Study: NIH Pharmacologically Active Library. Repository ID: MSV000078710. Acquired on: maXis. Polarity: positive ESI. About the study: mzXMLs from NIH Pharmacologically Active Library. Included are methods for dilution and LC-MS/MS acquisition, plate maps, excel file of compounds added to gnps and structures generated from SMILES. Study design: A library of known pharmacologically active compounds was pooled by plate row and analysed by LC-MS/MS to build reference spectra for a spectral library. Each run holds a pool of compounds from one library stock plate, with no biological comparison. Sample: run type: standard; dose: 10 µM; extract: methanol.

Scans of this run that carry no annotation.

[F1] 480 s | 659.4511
107.085 : 139 | 118.930 : 163 | 125.110 : 163 | 139.125 : 151 | 147.122 : 145 | 149.133 : 133 |
154.051 : 139 | 161.863 : 180 | 163.918 : 163 | 198.073 : 148 | 223.145 : 172 | 231.967 : 157 |
233.017 : 139 | 289.104 : 163 | 327.083 : 139 | 335.198 : 148 | 337.209 : 139 | 345.160 : 361 |
353.198 : 189 | 364.042 : 136 | 383.145 : 231 | 436.028 : 136 | 439.208 : 441 | 466.333 : 180 |
495.263 : 1000 | 496.214 : 148 | 496.263 : 160 | 504.741 : 148 | 551.326 : 894 | 576.375 : 151 |
577.466 : 240 | 578.455 : 142 | 599.439 : 536 | 600.453 : 172 | 607.387 : 606 | 657.915 : 172

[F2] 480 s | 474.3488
80.049 : 256 | 93.070 : 384 | 95.031 : 293 | 124.123 : 311 | 137.066 : 268 | 147.117 : 311 |
153.050 : 281 | 153.990 : 244 | 156.975 : 256 | 171.060 : 244 | 173.042 : 323 | 203.155 : 262 |
207.175 : 232 | 217.253 : 268 | 218.067 : 311 | 225.158 : 262 | 231.218 : 305 | 249.064 : 713 |
250.071 : 494 | 251.050 : 427 | 253.068 : 329 | 267.214 : 262 | 281.210 : 244 | 291.106 : 317 |
305.127 : 555 | 306.134 : 354 | 327.293 : 274 | 360.685 : 244 | 361.195 : 476 | 362.195 : 329 |
362.252 : 256 | 389.829 : 262 | 456.377 : 256 | 471.376 : 256 | 472.340 : 494 | 474.348 : 1000

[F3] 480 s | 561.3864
108.928 : 401 | 109.061 : 261 | 121.099 : 471 | 136.845 : 280 | 151.072 : 229 | 165.164 : 293 |
166.050 : 248 | 171.129 : 300 | 184.022 : 312 | 190.120 : 261 | 190.167 : 248 | 194.018 : 248 |
201.189 : 293 | 206.111 : 287 | 208.149 : 300 | 218.117 : 229 | 226.129 : 319 | 234.103 : 300 |
235.112 : 300 | 236.132 : 516 | 251.043 : 268 | 254.135 : 300 | 265.032 : 248 | 278.151 : 280 |
344.248 : 268 | 375.389 : 242 | 457.449 : 274 | 464.384 : 236 | 473.331 : 248 | 495.439 : 242 |
498.727 : 236 | 500.376 : 312 | 513.364 : 242 | 558.475 : 280 | 559.383 : 1000 | 559.523 : 274

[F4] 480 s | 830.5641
135.077 : 186 | 173.108 : 195 | 177.122 : 208 | 198.953 : 234 | 205.089 : 376 | 216.169 : 203 |
240.100 : 208 | 242.112 : 195 | 242.156 : 181 | 244.159 : 234 | 244.958 : 199 | 271.137 : 212 |
280.163 : 186 | 316.151 : 319 | 316.233 : 252 | 317.205 : 208 | 319.167 : 217 | 326.169 : 195 |
345.183 : 203 | 370.193 : 186 | 374.158 : 425 | 416.165 : 186 | 461.322 : 186 | 473.314 : 305 |
526.863 : 217 | 537.377 : 292 | 537.402 : 327 | 598.293 : 212 | 600.388 : 195 | 760.008 : 186 |
764.773 : 208 | 770.542 : 288 | 771.561 : 265 | 783.753 : 186 | 828.544 : 363 | 830.570 : 1000

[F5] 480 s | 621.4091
108.911 : 90 | 130.999 : 92 | 135.093 : 88 | 152.947 : 96 | 161.006 : 101 | 162.111 : 101 |
164.952 : 88 | 168.938 : 161 | 170.932 : 207 | 171.063 : 109 | 188.944 : 98 | 196.050 : 90 |
199.043 : 98 | 222.958 : 275 | 240.959 : 950 | 241.964 : 119 | 242.956 : 1000 | 244.956 : 161 |
249.002 : 96 | 276.881 : 90 | 340.352 : 88 | 353.209 : 98 | 409.145 : 346 | 410.147 : 243 |
411.145 : 283 | 439.293 : 90 | 532.259 : 105 | 537.399 : 249 | 575.363 : 92 | 577.337 : 268 |
578.330 : 333 | 579.331 : 528 | 580.337 : 143 | 580.344 : 92 | 581.345 : 111 | 621.413 : 721

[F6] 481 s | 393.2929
88.970 : 41 | 121.026 : 122 | 149.023 : 1000 | 150.026 : 145 | 281.171 : 55 | 310.971 : 41 |
393.296 : 121

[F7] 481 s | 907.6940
393.293 : 140 | 537.394 : 1000 | 538.397 : 321 | 539.395 : 133

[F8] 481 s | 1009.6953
495.296 : 313 | 496.299 : 111 | 537.394 : 1000 | 538.397 : 276 | 539.394 : 74

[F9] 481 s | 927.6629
413.264 : 87 | 537.393 : 1000 | 538.396 : 347 | 539.393 : 132

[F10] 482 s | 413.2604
56.917 : 145 | 93.064 : 217 | 97.046 : 253 | 120.092 : 241 | 131.079 : 277 | 135.116 : 223 |
137.115 : 289 | 148.990 : 325 | 155.026 : 271 | 171.004 : 428 | 177.162 : 265 | 185.017 : 331 |
189.015 : 1000 | 189.043 : 235 | 189.172 : 283 | 204.184 : 313 | 213.157 : 283 | 217.186 : 271 |
238.161 : 277 | 240.184 : 151 | 243.070 : 193 | 256.218 : 199 | 258.968 : 283 | 279.208 : 259 |
281.197 : 223 | 284.239 : 157 | 301.141 : 440 | 302.148 : 175 | 304.171 : 199 | 316.360 : 307 |
326.239 : 277 | 376.261 : 277 | 396.174 : 199 | 397.303 : 253 | 410.387 : 187 | 411.327 : 181

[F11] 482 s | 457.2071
95.085 : 74 | 135.132 : 87 | 138.051 : 87 | 142.006 : 74 | 142.065 : 139 | 169.005 : 79 |
169.078 : 84 | 191.082 : 86 | 194.095 : 87 | 196.088 : 120 | 205.075 : 76 | 210.119 : 79 |
215.891 : 84 | 218.084 : 74 | 219.087 : 242 | 230.079 : 79 | 231.092 : 79 | 238.939 : 84 |
243.114 : 74 | 246.100 : 1000 | 247.107 : 95 | 277.153 : 97 | 280.197 : 73 | 294.249 : 81 |
301.137 : 123 | 302.136 : 82 | 319.110 : 73 | 335.147 : 90 | 345.142 : 86 | 412.260 : 82 |
413.265 : 105 | 440.370 : 81 | 441.180 : 74 | 446.309 : 73 | 455.327 : 95 | 455.375 : 94

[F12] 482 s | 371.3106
65.010 : 135 | 78.058 : 182 | 101.059 : 706 | 107.083 : 168 | 111.043 : 1000 | 112.039 : 238 |
129.053 : 678 | 130.053 : 145 | 133.104 : 154 | 147.065 : 229 | 186.093 : 238 | 212.150 : 262 |
213.163 : 145 | 226.797 : 182 | 238.180 : 187 | 248.958 : 201 | 255.139 : 201 | 284.095 : 145 |
309.138 : 168 | 317.200 : 192 | 324.326 : 224 | 328.183 : 150 | 352.264 : 154 | 357.208 : 131 |
368.373 : 196 | 368.411 : 173 | 369.283 : 397 | 369.428 : 182

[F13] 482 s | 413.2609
147.118 : 214 | 150.962 : 237 | 151.101 : 243 | 169.106 : 197 | 171.005 : 515 | 189.014 : 1000 |
196.962 : 254 | 204.984 : 214 | 209.117 : 260 | 211.901 : 225 | 219.212 : 243 | 221.994 : 202 |
225.142 : 243 | 226.998 : 202 | 227.160 : 208 | 227.232 : 266 | 250.119 : 202 | 251.184 : 214 |
256.209 : 260 | 265.135 : 295 | 281.027 : 260 | 299.124 : 312 | 301.139 : 965 | 302.142 : 370 |
306.156 : 312 | 319.139 : 243 | 321.244 : 272 | 325.155 : 295 | 325.812 : 249 | 337.271 : 312 |
395.367 : 208 | 397.216 : 231 | 411.234 : 208 | 411.297 : 266 | 411.335 : 208 | 413.260 : 670

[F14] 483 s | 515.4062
65.029 : 66 | 73.032 : 76 | 104.999 : 211 | 115.021 : 261 | 116.024 : 74 | 119.087 : 67 |
122.093 : 175 | 123.101 : 83 | 124.087 : 127 | 133.030 : 122 | 136.120 : 68 | 137.136 : 66 |
142.070 : 68 | 143.015 : 1000 | 145.013 : 127 | 149.026 : 67 | 149.138 : 95 | 161.028 : 85 |
173.139 : 80 | 181.035 : 64 | 203.175 : 64 | 221.223 : 66 | 250.034 : 67 | 260.258 : 78 |
302.812 : 64 | 305.126 : 168 | 305.165 : 74 | 440.304 : 64 | 513.413 : 105

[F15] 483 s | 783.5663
301.139 : 83 | 393.297 : 1000 | 394.299 : 230 | 395.301 : 45 | 413.264 : 501 | 414.267 : 169

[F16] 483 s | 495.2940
66.890 : 36 | 108.078 : 77 | 124.088 : 46 | 127.142 : 46 | 135.121 : 35 | 147.156 : 36 |
159.110 : 37 | 161.873 : 46 | 171.045 : 55 | 171.127 : 56 | 174.991 : 43 | 199.085 : 40 |
227.160 : 44 | 266.801 : 46 | 269.209 : 40 | 280.160 : 40 | 283.807 : 46 | 316.782 : 38 |
360.228 : 41 | 366.069 : 39 | 379.314 : 39 | 381.216 : 47 | 393.298 : 36 | 394.203 : 38 |
399.791 : 39 | 404.293 : 35 | 455.419 : 48 | 469.291 : 36 | 472.336 : 36 | 480.447 : 36 |
484.578 : 39 | 489.833 : 35 | 493.356 : 38 | 495.298 : 1000

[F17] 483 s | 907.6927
393.296 : 205 | 394.302 : 46 | 537.393 : 1000 | 538.396 : 407 | 539.395 : 113

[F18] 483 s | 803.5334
189.009 : 82 | 301.140 : 306 | 302.142 : 74 | 413.263 : 1000 | 414.267 : 312 | 415.279 : 42 |
543.899 : 42 | 544.371 : 46

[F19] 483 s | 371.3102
46.914 : 163 | 101.059 : 552 | 110.019 : 141 | 111.045 : 1000 | 121.036 : 70 | 121.100 : 159 |
129.049 : 189 | 129.058 : 119 | 129.067 : 281 | 139.111 : 170 | 140.186 : 70 | 158.092 : 104 |
165.075 : 137 | 171.788 : 215 | 173.121 : 107 | 184.109 : 163 | 187.130 : 122 | 196.114 : 148 |
202.147 : 167 | 217.116 : 144 | 227.154 : 152 | 240.178 : 141 | 253.108 : 144 | 295.223 : 115 |
296.140 : 122 | 314.085 : 156 | 325.338 : 144 | 339.391 : 163 | 345.061 : 89 | 351.207 : 137 |
355.169 : 81 | 368.425 : 141 | 369.241 : 152 | 369.267 : 122 | 369.314 : 152 | 369.434 : 241

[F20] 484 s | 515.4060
91.055 : 120 | 105.001 : 187 | 105.961 : 85 | 111.116 : 104 | 115.024 : 262 | 117.019 : 87 |
118.126 : 110 | 119.028 : 85 | 124.085 : 100 | 127.151 : 94 | 133.032 : 142 | 135.118 : 79 |
143.015 : 1000 | 144.017 : 108 | 145.009 : 120 | 149.021 : 81 | 161.027 : 89 | 175.091 : 98 |
179.173 : 104 | 250.172 : 91 | 255.171 : 106 | 270.896 : 106 | 275.149 : 98 | 276.964 : 91 |
284.290 : 79 | 291.116 : 98 | 302.227 : 118 | 315.169 : 81 | 318.782 : 81 | 415.345 : 102 |
450.414 : 87 | 454.228 : 100 | 468.886 : 89 | 496.489 : 96 | 513.410 : 276 | 515.405 : 142

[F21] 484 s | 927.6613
413.264 : 106 | 537.393 : 1000 | 538.396 : 300 | 539.394 : 122 | 540.407 : 48

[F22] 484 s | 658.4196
95.062 : 92 | 117.075 : 102 | 117.091 : 92 | 129.985 : 96 | 149.128 : 115 | 158.094 : 104 |
173.124 : 179 | 200.139 : 129 | 216.143 : 102 | 219.136 : 165 | 228.139 : 209 | 229.118 : 161 |
229.151 : 89 | 246.144 : 257 | 257.143 : 100 | 274.144 : 268 | 292.151 : 216 | 311.170 : 98 |
317.181 : 107 | 332.111 : 100 | 334.164 : 104 | 374.153 : 142 | 437.401 : 96 | 486.283 : 211 |
487.281 : 118 | 495.261 : 314 | 501.055 : 92 | 513.531 : 104 | 544.316 : 96 | 546.294 : 176 |
546.380 : 92 | 551.325 : 129 | 598.407 : 124 | 599.406 : 220 | 626.545 : 100 | 658.425 : 1000

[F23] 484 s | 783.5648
101.055 : 212 | 107.118 : 207 | 122.096 : 1000 | 123.101 : 226 | 136.931 : 189 | 198.813 : 184 |
252.966 : 240 | 256.205 : 198 | 267.181 : 198 | 270.268 : 230 | 323.148 : 194 | 324.724 : 244 |
351.226 : 203 | 360.013 : 226 | 362.233 : 198 | 388.094 : 184 | 391.279 : 189 | 403.221 : 194 |
413.266 : 733 | 414.254 : 203 | 415.179 : 212 | 416.279 : 203 | 417.365 : 272 | 421.207 : 212 |
459.277 : 180 | 496.330 : 184 | 502.205 : 217 | 544.860 : 194 | 551.320 : 258 | 615.371 : 272 |
617.387 : 207 | 750.998 : 253 | 779.513 : 194 | 779.618 : 203 | 780.263 : 189 | 781.527 : 272

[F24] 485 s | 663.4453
111.969 : 99 | 145.061 : 102 | 147.110 : 110 | 163.111 : 110 | 221.191 : 108 | 246.165 : 132 |
258.143 : 104 | 305.161 : 149 | 311.297 : 117 | 327.080 : 114 | 336.117 : 106 | 345.161 : 238 |
349.393 : 117 | 357.675 : 123 | 363.179 : 112 | 370.194 : 106 | 383.129 : 138 | 383.140 : 136 |
401.222 : 192 | 402.222 : 117 | 437.027 : 110 | 439.205 : 320 | 440.208 : 138 | 495.270 : 367 |
496.268 : 207 | 497.268 : 104 | 551.326 : 1000 | 552.333 : 309 | 552.388 : 117 | 573.369 : 106 |
587.853 : 121 | 599.394 : 112 | 607.386 : 438 | 608.380 : 134 | 660.410 : 132 | 663.450 : 352

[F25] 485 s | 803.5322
113.135 : 360 | 139.045 : 424 | 206.140 : 504 | 218.997 : 352 | 224.987 : 360 | 242.143 : 400 |
267.175 : 368 | 273.030 : 456 | 288.162 : 360 | 291.162 : 408 | 329.111 : 488 | 374.256 : 384 |
389.236 : 384 | 403.125 : 344 | 413.250 : 608 | 437.127 : 376 | 450.211 : 352 | 460.797 : 408 |
479.287 : 376 | 480.276 : 376 | 486.271 : 480 | 509.144 : 536 | 537.405 : 384 | 544.382 : 1000 |
544.885 : 528 | 545.365 : 416 | 572.397 : 376 | 579.347 : 416 | 584.335 : 408 | 637.428 : 352 |
664.325 : 416 | 666.635 : 368 | 750.341 : 352 | 800.063 : 384 | 800.570 : 392 | 801.572 : 416

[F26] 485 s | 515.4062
89.002 : 157 | 105.001 : 141 | 107.081 : 123 | 107.107 : 131 | 109.115 : 123 | 115.019 : 314 |
116.024 : 126 | 119.081 : 134 | 122.098 : 123 | 133.036 : 203 | 135.176 : 146 | 143.015 : 1000 |
149.024 : 108 | 150.136 : 111 | 164.919 : 121 | 176.146 : 126 | 179.186 : 108 | 184.109 : 108 |
203.173 : 123 | 213.044 : 108 | 213.177 : 111 | 229.195 : 116 | 233.129 : 121 | 234.072 : 121 |
235.049 : 542 | 265.181 : 134 | 291.116 : 226 | 318.794 : 177 | 342.172 : 116 | 347.173 : 504 |
466.432 : 116 | 495.439 : 193 | 512.526 : 162 | 513.402 : 144 | 513.419 : 126 | 513.521 : 213

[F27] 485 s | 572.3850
60.890 : 67 | 119.049 : 95 | 134.079 : 74 | 157.103 : 111 | 168.937 : 86 | 174.128 : 143 |
175.111 : 129 | 176.114 : 115 | 202.083 : 73 | 202.121 : 278 | 203.126 : 81 | 220.130 : 147 |
230.114 : 281 | 248.126 : 472 | 249.127 : 99 | 266.137 : 229 | 266.966 : 67 | 267.138 : 82 |
270.097 : 61 | 282.905 : 64 | 289.125 : 71 | 318.171 : 87 | 330.151 : 74 | 348.134 : 69 |
348.203 : 69 | 349.147 : 63 | 400.244 : 325 | 401.254 : 156 | 460.258 : 337 | 461.270 : 60 |
462.283 : 67 | 512.369 : 334 | 513.370 : 211 | 569.468 : 66 | 570.685 : 81 | 572.389 : 1000

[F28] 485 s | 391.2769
69.993 : 149 | 106.939 : 153 | 111.887 : 200 | 112.054 : 146 | 120.079 : 132 | 122.094 : 169 |
123.103 : 193 | 130.060 : 166 | 149.022 : 1000 | 149.856 : 92 | 159.097 : 153 | 160.897 : 149 |
167.047 : 122 | 169.104 : 112 | 175.162 : 142 | 184.885 : 102 | 189.163 : 119 | 203.187 : 166 |
239.743 : 85 | 260.161 : 68 | 277.140 : 136 | 283.026 : 88 | 312.320 : 95 | 319.178 : 125 |
321.154 : 146 | 331.205 : 119 | 346.119 : 64 | 370.370 : 125 | 371.953 : 95 | 374.106 : 54 |
375.721 : 64 | 379.058 : 71 | 388.117 : 125 | 389.074 : 81 | 389.216 : 119 | 389.267 : 125

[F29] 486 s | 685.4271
122.094 : 35 | 136.115 : 27 | 182.885 : 27 | 183.086 : 30 | 207.033 : 35 | 218.123 : 33 |
224.139 : 38 | 226.054 : 28 | 228.177 : 28 | 230.118 : 29 | 244.142 : 42 | 249.187 : 35 |
271.191 : 34 | 272.123 : 35 | 281.057 : 40 | 282.055 : 31 | 341.012 : 49 | 347.172 : 35 |
357.065 : 43 | 359.015 : 30 | 372.706 : 35 | 389.216 : 31 | 443.248 : 31 | 478.341 : 32 |
481.280 : 33 | 503.360 : 28 | 522.363 : 41 | 539.400 : 37 | 621.424 : 33 | 637.157 : 29 |
663.447 : 44 | 682.412 : 47 | 682.633 : 33 | 683.424 : 70 | 683.767 : 31 | 685.432 : 1000

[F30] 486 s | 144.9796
103.025 : 481 | 103.955 : 683 | 105.951 : 260 | 116.969 : 433 | 121.965 : 1000 | 123.964 : 414 |
131.959 : 269 | 133.957 : 423

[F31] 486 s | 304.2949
91.054 : 368 | 92.056 : 511 | 131.905 : 421 | 132.004 : 233 | 141.127 : 271 | 156.958 : 391 |
157.082 : 278 | 158.093 : 353 | 158.169 : 60 | 161.112 : 331 | 174.089 : 271 | 202.118 : 308 |
211.758 : 113 | 212.235 : 1000 | 213.234 : 414 | 218.090 : 256 | 226.117 : 248 | 230.992 : 308 |
244.114 : 256 | 253.184 : 150 | 258.213 : 226 | 262.110 : 241 | 273.207 : 256 | 284.196 : 353 |
286.220 : 586 | 287.223 : 211 | 288.165 : 316 | 302.240 : 271 | 302.285 : 466 | 304.294 : 308

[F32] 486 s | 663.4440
147.116 : 246 | 151.074 : 126 | 166.066 : 157 | 176.148 : 126 | 207.161 : 115 | 272.159 : 196 |
289.107 : 115 | 307.118 : 117 | 327.081 : 148 | 327.178 : 122 | 328.082 : 131 | 345.163 : 305 |
354.201 : 124 | 383.142 : 282 | 384.152 : 115 | 401.210 : 162 | 423.297 : 117 | 438.434 : 115 |
439.198 : 594 | 440.202 : 129 | 479.243 : 119 | 495.263 : 604 | 496.269 : 410 | 497.267 : 112 |
518.857 : 143 | 523.720 : 115 | 551.324 : 1000 | 552.325 : 468 | 565.172 : 110 | 607.177 : 110 |
607.285 : 119 | 607.394 : 535 | 608.390 : 394 | 609.388 : 119 | 661.453 : 313 | 663.450 : 420

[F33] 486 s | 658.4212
48.931 : 369 | 119.084 : 392 | 145.064 : 400 | 176.077 : 400 | 199.124 : 662 | 200.141 : 392 |
201.068 : 608 | 202.137 : 408 | 202.175 : 385 | 204.123 : 377 | 229.125 : 385 | 238.072 : 392 |
246.155 : 531 | 274.149 : 392 | 291.129 : 454 | 292.154 : 693 | 292.769 : 377 | 349.211 : 408 |
374.153 : 539 | 383.136 : 361 | 401.189 : 385 | 426.258 : 577 | 426.427 : 369 | 428.386 : 369 |
457.312 : 385 | 481.284 : 708 | 495.261 : 839 | 496.321 : 400 | 508.213 : 361 | 523.948 : 377 |
538.413 : 462 | 551.317 : 1000 | 598.416 : 746 | 607.395 : 592 | 655.499 : 416 | 656.917 : 400

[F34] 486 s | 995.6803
481.282 : 63 | 537.394 : 1000 | 538.396 : 333 | 539.393 : 107

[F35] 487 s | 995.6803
481.279 : 58 | 537.394 : 1000 | 538.397 : 303 | 539.395 : 114

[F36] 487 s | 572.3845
93.068 : 129 | 109.078 : 147 | 114.091 : 580 | 121.067 : 142 | 147.118 : 144 | 149.128 : 124 |
174.125 : 240 | 175.118 : 500 | 189.125 : 193 | 202.079 : 229 | 202.121 : 376 | 203.126 : 180 |
215.184 : 124 | 220.125 : 173 | 230.117 : 131 | 231.125 : 126 | 233.242 : 131 | 235.050 : 188 |
247.106 : 134 | 248.126 : 505 | 249.126 : 129 | 266.134 : 206 | 288.122 : 317 | 347.176 : 333 |
350.183 : 131 | 364.263 : 152 | 438.405 : 134 | 442.261 : 124 | 460.260 : 495 | 461.246 : 126 |
461.286 : 227 | 512.372 : 240 | 513.369 : 167 | 570.477 : 170 | 570.589 : 126 | 572.386 : 1000

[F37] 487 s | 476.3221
95.048 : 56 | 141.008 : 48 | 147.116 : 57 | 159.018 : 106 | 235.051 : 918 | 236.054 : 138 |
253.058 : 45 | 291.114 : 842 | 292.116 : 91 | 347.176 : 1000 | 348.179 : 328 | 349.180 : 105 |
365.184 : 46 | 403.237 : 154 | 404.246 : 53 | 473.344 : 43

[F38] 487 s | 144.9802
103.953 : 386 | 105.959 : 197 | 121.964 : 1000 | 123.964 : 333 | 131.959 : 508 | 133.964 : 371

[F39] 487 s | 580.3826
106.067 : 61 | 107.072 : 63 | 122.096 : 1000 | 123.095 : 192 | 124.086 : 359 | 125.091 : 47 |
187.958 : 42 | 222.959 : 66 | 235.146 : 43 | 240.956 : 109 | 242.951 : 69 | 291.110 : 55 |
348.178 : 45 | 410.155 : 43 | 411.151 : 59 | 441.270 : 41 | 482.286 : 58 | 577.348 : 49 |
577.357 : 53 | 577.454 : 43

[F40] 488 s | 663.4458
110.105 : 102 | 133.076 : 121 | 199.139 : 102 | 202.086 : 159 | 205.090 : 106 | 205.114 : 100 |
205.159 : 104 | 206.187 : 108 | 207.149 : 119 | 251.042 : 163 | 289.090 : 176 | 302.203 : 100 |
309.268 : 100 | 327.081 : 301 | 338.025 : 100 | 345.153 : 301 | 370.060 : 100 | 383.139 : 313 |
384.147 : 112 | 385.143 : 129 | 401.228 : 146 | 439.203 : 737 | 440.199 : 153 | 443.945 : 104 |
481.286 : 208 | 495.266 : 680 | 496.266 : 413 | 538.398 : 102 | 551.323 : 1000 | 552.334 : 313 |
553.337 : 146 | 607.388 : 559 | 608.391 : 312 | 620.507 : 100 | 661.461 : 172 | 663.455 : 333
